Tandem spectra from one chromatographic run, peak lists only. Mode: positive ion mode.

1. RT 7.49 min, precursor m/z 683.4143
89.060 1
95.087 1
121.066 1
125.097 2
133.086 3
155.106 1
165.091 1
171.103 1
177.115 2
227.128 2
227.201 21
228.205 2
245.145 1
337.179 1
369.232 1
407.208 1
433.257 1
635.340 3
636.359 1
680.417 4
681.413 12
683.413 100

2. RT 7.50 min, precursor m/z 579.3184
123.081 3
125.096 2
171.103 2
209.079 24
210.083 4
211.095 2
227.127 2
249.114 2
301.142 2
369.229 2
371.244 2
391.212 15
392.213 4
393.226 11
394.231 2
435.200 7
436.204 3
576.326 12
576.383 36
577.338 20
577.377 15
579.318 100

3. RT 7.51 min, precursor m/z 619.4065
269.938 1
289.947 1
331.955 2
351.962 2
352.945 1
373.968 1
393.971 5
413.982 3
415.976 3
455.988 4
457.985 2
475.998 4
477.992 9
540.009 23
541.009 2
558.020 8
617.373 38
617.875 23
619.407 100

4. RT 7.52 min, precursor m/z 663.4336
125.097 1
171.104 1
227.129 2
245.139 2
313.275 2
483.373 1
660.389 1
661.399 30
661.900 18
663.433 100

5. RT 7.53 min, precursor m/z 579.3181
125.096 2
127.111 1
171.101 3
189.111 1
209.080 6
211.096 5
227.130 3
301.141 2
353.197 2
369.231 3
371.243 3
391.212 12
392.217 3
393.228 9
394.233 2
435.203 2
575.386 3
576.329 12
576.383 64
577.336 13
577.385 19
579.317 100

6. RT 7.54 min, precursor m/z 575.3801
95.088 1
97.103 1
125.098 1
171.104 2
209.080 1
227.128 2
301.144 1
369.231 1
371.246 2
375.197 1
391.211 3
393.226 1
573.345 31
573.847 15
575.380 100

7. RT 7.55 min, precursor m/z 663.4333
109.100 2
153.092 2
171.101 3
193.122 2
227.131 7
235.132 2
245.139 6
313.275 4
363.217 2
479.267 2
483.367 4
484.372 2
493.284 2
503.294 2
547.350 2
548.374 2
647.396 2
660.381 5
660.433 4
661.400 82
661.900 37
663.432 100

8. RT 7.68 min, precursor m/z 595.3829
121.101 3
123.042 4
125.097 3
135.117 2
153.126 3
209.080 2
209.120 2
223.094 3
227.131 3
249.150 2
279.231 9
297.240 3
323.257 3
391.214 2
393.226 3
405.227 3
449.215 3
575.367 2
592.357 11
592.394 8
593.334 52
595.388 100

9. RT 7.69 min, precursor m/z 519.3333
123.083 5
125.096 5
133.102 4
153.092 4
163.112 3
171.099 7
184.073 3
187.149 4
227.128 10
245.140 4
249.146 4
329.249 3
401.233 3
403.245 3
481.358 8
499.349 3
516.314 4
516.384 4
516.825 3
517.318 42
517.372 63
519.333 100

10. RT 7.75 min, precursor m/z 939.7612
339.223 12
340.226 3
345.240 14
357.234 27
358.237 5
375.244 14
376.248 3
639.492 100
640.495 40
641.497 9

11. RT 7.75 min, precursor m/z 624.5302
323.258 100
324.261 19
325.264 3
540.009 2
622.034 17

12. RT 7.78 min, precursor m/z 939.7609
339.223 15
340.227 3
345.240 16
357.234 33
358.237 6
375.245 15
376.248 3
639.491 100
640.495 43
641.497 8

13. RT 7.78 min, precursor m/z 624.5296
321.242 3
323.257 62
324.260 11
393.973 2
455.991 2
475.997 3
477.992 4
540.010 13
558.019 4
621.402 2
621.446 2
622.033 100

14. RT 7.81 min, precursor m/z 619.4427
245.940 1
269.939 2
289.945 2
321.242 12
323.257 5
331.956 4
351.962 3
353.956 2
373.966 2
393.971 7
413.981 4
415.974 4
455.990 6
457.987 2
475.997 8
477.993 13
478.985 2
540.010 38
541.011 4
558.020 11
617.371 5
619.443 100

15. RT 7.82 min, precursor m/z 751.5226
125.097 1
140.072 1
171.104 1
189.112 1
209.118 1
227.130 2
245.140 1
367.216 1
437.217 1
439.228 1
449.253 1
451.300 1
455.228 1
561.349 1
563.324 1
563.361 1
565.373 1
594.398 1
731.433 1
748.443 3
749.449 12
751.522 100

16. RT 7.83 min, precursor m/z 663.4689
125.096 1
135.080 1
321.245 1
363.293 1
367.281 1
492.316 1
545.352 1
660.396 2
661.402 5
663.469 100

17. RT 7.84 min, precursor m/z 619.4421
125.992 1
274.935 1
289.941 2
311.947 1
321.242 4
331.956 2
351.966 2
353.957 1
373.964 1
393.973 4
395.971 1
413.982 3
415.974 4
455.991 5
457.985 2
475.995 6
477.991 9
540.009 26
541.009 2
558.019 9
617.365 3
619.443 100

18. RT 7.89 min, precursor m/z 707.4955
125.097 1
140.067 1
171.103 1
193.124 1
227.129 1
245.142 1
273.190 1
275.206 1
290.213 1
321.241 4
343.226 2
407.277 3
407.314 1
409.183 1
409.222 2
409.294 3
411.267 1
519.325 1
547.367 1
704.443 3
705.436 9
707.496 100

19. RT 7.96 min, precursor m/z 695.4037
97.103 1
125.098 2
171.102 3
211.096 6
227.132 4
228.132 2
245.136 2
249.111 1
281.172 6
321.244 2
343.223 3
395.315 2
415.242 1
437.217 10
438.220 3
505.314 1
507.297 16
508.298 5
657.449 2
692.423 5
693.417 14
695.402 100

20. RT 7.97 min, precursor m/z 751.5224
125.098 1
227.130 2
237.115 1
321.165 1
321.246 2
322.240 1
343.225 1
437.223 1
449.286 1
451.231 1
451.299 2
452.309 1
453.327 1
455.224 1
561.343 1
563.357 1
565.371 2
706.427 1
717.391 1
748.444 5
749.450 15
751.523 100

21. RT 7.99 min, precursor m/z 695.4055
125.098 3
139.111 2
153.092 3
155.109 2
165.093 2
171.103 3
211.094 4
227.129 6
275.199 3
281.175 4
306.280 2
351.181 2
355.216 2
437.215 10
438.224 2
507.296 17
508.298 4
677.436 3
691.445 2
692.442 10
693.428 29
695.406 100

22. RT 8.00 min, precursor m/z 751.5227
123.079 1
153.090 1
167.106 2
189.109 1
211.063 1
211.096 2
227.129 3
245.140 1
321.241 2
437.225 1
451.264 1
507.294 2
561.342 2
565.380 2
566.372 1
717.398 1
730.436 1
731.439 1
747.484 1
748.443 7
749.452 22
751.523 100

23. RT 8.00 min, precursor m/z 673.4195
97.104 11
107.087 16
125.098 32
143.108 12
153.092 16
157.085 13
171.101 37
189.115 45
213.114 12
227.130 100
228.129 15
317.180 17
379.205 16
397.223 35
398.222 13
401.228 14
415.233 21
485.316 35
637.419 12
655.400 10
670.413 20
671.430 52

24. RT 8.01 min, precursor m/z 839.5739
125.098 2
155.108 2
171.103 2
221.153 1
227.127 3
245.139 1
291.193 1
293.211 1
351.185 1
397.227 2
445.235 2
501.260 1
529.348 1
537.362 1
540.309 1
541.291 1
595.352 1
821.517 1
835.482 2
836.496 9
837.508 15
839.575 100

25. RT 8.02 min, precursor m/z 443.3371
133.100 1
159.018 2
165.091 1
177.028 2
179.069 9
180.074 1
197.079 1
231.040 1
233.094 1
259.035 7
277.042 1
287.101 2
289.118 1
315.098 10
316.103 1
333.108 6
343.166 2
345.184 1
371.162 2
389.172 13
390.176 2
443.337 100

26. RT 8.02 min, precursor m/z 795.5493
124.087 1
125.062 1
125.097 1
135.115 1
151.115 1
208.141 1
227.128 3
295.232 1
333.202 1
385.244 1
437.267 1
439.232 1
445.233 1
579.310 1
607.349 2
748.433 1
749.444 1
779.511 1
791.499 1
792.461 4
793.466 11
795.549 100

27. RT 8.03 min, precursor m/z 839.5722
121.103 2
139.074 2
163.110 2
184.075 3
189.115 2
213.111 4
227.130 4
245.138 3
275.204 2
283.212 2
397.223 2
415.232 2
419.278 2
437.253 2
445.236 15
446.237 3
819.471 2
835.532 2
836.496 7
836.543 8
837.503 24
839.576 100

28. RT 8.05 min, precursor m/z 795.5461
107.091 1
109.100 1
163.075 1
163.114 1
219.139 1
227.125 2
239.128 2
381.228 2
437.224 2
445.241 4
463.304 1
465.238 2
465.326 1
579.326 2
607.352 3
609.364 2
747.401 1
776.475 1
791.465 2
792.477 8
793.479 21
795.548 100

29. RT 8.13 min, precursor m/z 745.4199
123.083 2
125.097 3
171.100 3
175.112 2
189.115 2
193.125 2
213.117 3
227.128 8
245.137 4
331.190 14
332.189 2
333.200 2
349.201 3
357.279 2
401.229 2
437.219 9
557.310 13
558.325 5
742.379 4
742.440 4
743.448 15
745.416 100

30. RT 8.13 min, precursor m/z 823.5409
125.060 2
135.118 3
139.076 2
149.096 2
163.073 2
167.109 2
213.110 2
227.127 6
245.139 4
293.175 3
315.245 2
399.240 3
467.273 2
547.353 3
553.351 2
633.390 2
807.479 2
819.447 3
819.497 3
820.500 10
821.500 24
823.542 100

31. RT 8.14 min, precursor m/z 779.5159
109.067 1
111.080 1
123.080 2
125.096 1
143.109 2
155.110 1
163.115 1
165.090 1
171.100 1
201.147 1
227.133 2
241.155 1
355.261 2
357.279 1
365.198 1
409.222 1
735.431 1
775.509 1
776.457 7
777.449 15
777.473 15
779.516 100

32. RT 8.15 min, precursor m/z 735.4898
95.090 1
109.103 1
125.095 1
193.124 1
209.116 1
227.129 2
245.150 1
253.104 1
317.212 1
351.214 1
393.228 1
417.225 1
435.237 1
439.235 1
549.348 1
617.372 1
691.401 1
701.410 1
731.438 1
732.450 5
733.454 12
735.490 100

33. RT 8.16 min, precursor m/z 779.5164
121.103 2
125.096 2
163.078 1
191.148 1
227.128 2
255.231 2
357.281 2
409.189 2
425.235 1
437.216 2
455.241 2
565.346 1
593.338 2
620.351 1
733.439 2
741.414 2
775.452 2
775.510 1
776.461 8
776.514 7
777.480 22
779.514 100

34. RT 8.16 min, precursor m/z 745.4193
119.086 4
125.095 7
133.101 5
135.115 4
171.102 5
189.110 5
195.102 5
211.095 7
213.116 5
227.127 17
231.131 5
235.130 5
245.140 6
255.159 4
331.187 12
437.217 5
557.314 14
558.315 4
561.343 5
742.436 15
743.436 34
745.423 100

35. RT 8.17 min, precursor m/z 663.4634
121.102 3
125.097 6
163.116 2
167.106 2
185.130 2
189.112 2
211.097 3
227.125 3
291.192 2
317.179 2
337.207 3
361.223 2
421.214 2
421.256 2
477.280 2
505.327 2
545.347 3
547.363 4
647.416 2
660.412 7
661.413 49
663.465 100

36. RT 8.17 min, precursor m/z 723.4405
125.098 5
151.076 4
153.089 4
165.090 4
165.129 5
167.070 4
171.103 12
213.112 5
227.128 21
263.200 4
291.197 22
365.194 3
397.228 4
423.200 6
533.362 8
535.328 9
547.363 7
703.429 6
706.457 4
720.423 17
721.457 100
723.436 38

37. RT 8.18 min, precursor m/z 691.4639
125.067 1
125.098 2
157.088 1
171.100 1
172.104 1
201.151 1
211.095 1
227.129 3
267.120 1
333.204 1
379.210 1
397.219 2
416.237 1
417.237 1
437.216 1
501.339 1
505.315 1
533.341 1
573.302 1
688.436 2
689.426 11
691.463 100

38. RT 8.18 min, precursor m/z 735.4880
121.101 1
135.117 1
149.095 2
151.073 1
193.122 2
209.120 1
227.131 2
291.191 1
335.182 2
367.218 1
417.225 1
420.258 1
439.230 1
451.299 1
465.243 1
537.311 1
549.339 2
715.434 2
719.419 1
732.431 5
733.452 19
735.489 100

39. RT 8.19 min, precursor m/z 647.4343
125.097 1
135.080 2
145.101 1
149.057 1
149.095 1
151.112 1
153.096 1
173.130 1
227.126 1
245.134 1
261.151 1
279.161 1
349.159 1
375.215 1
419.240 1
529.313 1
531.353 1
587.394 1
629.422 1
644.402 2
645.398 11
647.436 100

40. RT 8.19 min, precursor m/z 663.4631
95.086 3
123.040 2
127.110 2
135.116 2
141.091 2
149.094 3
167.105 4
213.115 3
227.135 2
305.173 2
317.174 3
383.204 2
395.205 2
425.212 2
505.313 2
545.347 3
547.367 5
548.364 2
660.391 5
660.501 3
661.422 55
663.465 100

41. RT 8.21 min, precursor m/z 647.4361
95.087 2
121.101 1
123.043 1
125.099 1
149.063 1
153.090 1
159.118 1
175.117 1
189.114 1
227.129 1
235.141 1
245.146 1
305.174 1
375.214 1
419.237 1
493.357 1
529.359 1
629.435 1
644.390 3
644.444 2
645.401 12
647.436 100

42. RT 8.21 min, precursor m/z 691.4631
107.087 2
109.100 2
125.059 1
135.118 2
149.098 1
163.112 2
171.103 3
172.110 1
227.128 5
228.134 2
277.144 1
379.208 2
398.226 1
481.361 1
503.304 1
531.327 2
573.312 1
677.425 2
688.427 6
689.417 19
689.457 12
691.463 100

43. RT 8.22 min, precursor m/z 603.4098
81.071 1
95.087 1
109.064 1
125.097 1
135.079 1
159.118 1
163.112 1
207.098 1
227.129 1
277.211 1
289.173 1
303.153 1
307.151 1
319.149 1
333.171 2
383.300 1
405.236 1
485.300 1
489.308 1
600.363 1
601.378 6
603.410 100

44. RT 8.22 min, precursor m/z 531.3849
81.071 2
133.101 3
135.121 3
151.113 2
159.118 3
161.135 2
175.113 3
189.165 2
191.180 9
207.137 2
235.133 2
247.131 3
261.141 2
319.136 9
375.172 3
391.301 2
451.325 3
469.335 2
471.325 3
528.332 2
529.338 66
531.388 100

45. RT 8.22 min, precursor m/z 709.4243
109.103 8
135.082 6
139.077 5
153.091 5
163.076 6
171.105 6
183.102 5
227.128 18
245.139 5
277.218 7
293.208 7
353.193 8
379.207 5
409.212 5
437.214 7
439.234 5
519.336 9
521.325 11
565.369 5
706.448 25
707.427 100
707.486 73

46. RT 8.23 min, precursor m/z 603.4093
109.104 1
119.086 2
121.064 1
153.091 1
249.111 2
261.149 1
263.162 2
291.160 1
293.175 1
307.178 2
317.173 1
333.169 4
361.212 1
447.269 1
461.314 1
467.286 1
485.294 1
565.352 2
585.376 1
600.391 2
601.368 11
603.410 100

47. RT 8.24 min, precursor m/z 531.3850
109.104 1
119.086 1
121.104 2
135.117 3
163.113 1
167.107 2
189.166 2
191.182 4
209.081 1
233.117 2
261.149 1
281.172 2
287.162 2
319.135 5
320.117 2
375.171 3
376.180 2
451.314 1
511.356 2
528.332 2
529.339 37
531.387 100

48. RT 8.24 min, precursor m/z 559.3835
109.100 2
125.097 3
133.102 1
135.082 1
135.119 1
153.092 2
159.118 1
177.092 1
193.123 3
195.099 2
267.122 1
273.182 1
295.128 1
317.173 1
373.195 2
417.264 1
543.406 1
556.356 1
557.312 4
557.356 5
557.383 6
559.385 100

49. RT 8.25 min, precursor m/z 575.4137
95.087 2
97.067 2
97.103 3
109.100 2
121.101 2
137.132 2
153.095 2
165.091 3
167.108 2
233.117 3
279.194 2
303.191 4
317.173 2
335.220 2
367.283 6
397.349 3
509.279 3
531.265 24
532.265 12
572.366 3
573.363 33
575.415 100

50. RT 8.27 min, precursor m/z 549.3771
109.102 3
147.116 2
149.096 1
191.109 2
195.100 2
249.108 3
251.197 2
267.126 2
305.172 1
319.111 4
320.129 1
345.239 2
375.176 6
376.168 1
431.239 2
491.321 1
509.282 14
510.290 5
546.352 14
546.409 12
547.363 58
549.377 100

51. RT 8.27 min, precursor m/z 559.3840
121.100 2
133.106 2
149.058 2
149.097 2
161.131 3
171.114 2
177.089 2
195.103 3
249.147 3
363.218 2
383.297 11
384.302 5
385.309 3
417.224 3
439.337 2
461.290 2
503.298 2
519.310 8
520.315 5
541.400 3
557.360 12
559.387 100

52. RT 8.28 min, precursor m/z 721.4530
189.112 3
211.095 5
227.129 7
288.199 3
335.190 4
349.202 3
407.222 3
419.249 5
423.207 3
517.325 3
519.343 4
531.275 3
533.348 5
535.362 3
547.368 7
703.441 6
704.440 3
717.422 3
718.428 16
718.485 10
719.434 56
721.448 100

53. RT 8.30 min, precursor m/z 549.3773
95.086 3
109.105 3
121.101 3
133.101 2
163.113 3
181.084 2
223.131 3
227.131 4
263.165 3
267.124 4
319.111 3
321.241 3
333.208 2
375.174 9
376.174 3
431.235 4
509.284 16
510.286 5
546.353 13
546.407 13
547.365 54
549.379 100

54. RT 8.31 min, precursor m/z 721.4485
111.081 4
137.058 4
139.113 4
179.112 5
209.118 4
211.094 4
227.128 13
289.176 4
291.197 5
323.187 4
325.172 4
335.191 5
351.183 6
409.225 5
533.341 18
535.327 6
547.359 8
660.397 4
703.447 6
718.427 27
719.438 97
721.449 100

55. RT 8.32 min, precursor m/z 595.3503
125.098 6
139.077 4
143.108 5
163.112 5
167.107 4
211.097 9
225.111 8
227.125 5
335.186 4
385.267 4
393.224 12
394.226 6
407.240 23
408.242 4
451.233 8
551.321 6
553.367 5
592.385 32
592.882 9
593.371 44
593.402 45
595.348 100

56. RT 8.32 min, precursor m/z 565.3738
79.055 3
97.102 4
105.071 6
107.085 4
135.081 4
159.119 4
223.105 4
249.118 3
249.153 4
282.277 11
293.193 3
310.313 6
321.241 8
407.238 4
411.237 3
437.250 3
465.320 3
545.351 7
547.419 4
562.378 12
563.358 55
565.375 100

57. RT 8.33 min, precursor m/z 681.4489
93.068 5
109.103 10
123.080 9
125.097 8
127.115 5
140.067 7
171.099 8
211.095 6
213.115 10
227.128 31
228.129 6
231.129 7
371.241 11
381.247 7
401.215 10
415.236 7
491.303 7
491.342 7
497.253 17
497.350 6
678.480 51
679.434 100

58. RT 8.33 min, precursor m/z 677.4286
123.083 16
123.120 8
127.111 8
171.100 10
189.124 8
193.121 10
227.132 17
249.110 8
279.201 8
461.284 8
475.333 8
489.355 8
491.310 12
521.321 8
553.332 8
561.345 11
563.327 8
631.405 8
659.449 9
674.428 27
674.487 9
675.418 100

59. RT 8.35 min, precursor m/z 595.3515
107.088 5
141.092 5
149.133 5
155.105 5
167.070 8
171.105 7
197.081 8
209.117 6
211.095 8
223.131 6
227.128 7
239.126 6
278.224 6
379.207 9
393.217 8
405.263 9
407.237 11
421.267 5
451.228 11
592.391 23
593.372 82
595.347 100

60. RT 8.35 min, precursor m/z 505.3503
81.073 6
99.083 6
133.103 13
147.119 6
151.078 5
161.093 6
165.090 8
179.141 6
225.108 6
231.096 7
233.111 12
253.138 7
253.159 7
281.174 6
293.211 10
333.276 5
363.216 5
387.216 6
502.320 6
502.386 23
503.338 49
505.353 100

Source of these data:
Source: Homo sapiens
MS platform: maXis
Study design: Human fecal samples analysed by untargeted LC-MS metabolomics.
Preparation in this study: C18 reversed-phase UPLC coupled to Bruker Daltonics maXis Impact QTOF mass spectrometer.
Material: feces
Method: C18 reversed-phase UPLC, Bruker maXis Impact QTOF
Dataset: ONR - Human- QTOF
Tags: human, fecal
MassIVE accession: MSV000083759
